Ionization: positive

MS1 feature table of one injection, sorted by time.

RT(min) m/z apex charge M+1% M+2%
16.03 651.651 3.4e1 - - -
16.03 698.661 2.2e1 - - -
16.03 326.877 1.7e1 - - -
16.03 165.992 1.5e1 - - -
16.03 442.847 1.3e1 - - -
16.04 574.529 5.9e1 - - -
16.04 143.955 5.5e1 - - -
16.04 397.289 5.2e1 - - -
16.04 496.484 5.0e1 - - -
16.04 520.475 4.7e1 - - -
16.04 532.483 3.8e1 - - -
16.04 549.504 3.6e1 - - -
16.04 527.533 2.6e1 - - -
16.04 573.522 2.2e1 - - -
16.04 102.091 2.0e1 - - -
16.04 668.714 1.6e1 - - -
16.05 567.558 5.2e1 - - -
16.05 555.568 3.5e1 - - -
16.05 700.665 3.1e1 - - -
16.05 655.612 2.2e1 - - -
16.05 740.703 1.8e1 - - -
16.05 186.144 1.6e1 - - -
16.05 138.979 1.3e1 - - -
16.06 614.564 4.7e1 - - -
16.06 514.525 3.4e1 - - -
16.06 691.677 2.7e1 - - -
16.06 145.956 2.5e1 - - -
16.06 786.735 1.2e1 - - -
16.07 624.636 5.8e1 - - -
16.07 672.624 4.3e1 - - -
16.07 539.532 3.6e1 - - -
16.07 313.245 1.7e1 - - -
16.08 660.635 6.5e1 - - -
16.08 508.482 5.4e1 - - -
16.08 633.599 5.0e1 - - -
16.08 511.510 2.5e1 - - -
16.08 621.611 5.7e1 - - -
16.08 643.593 2.8e1 - - -
16.08 518.466 2.8e1 - - -
16.08 566.874 2.4e1 - - -
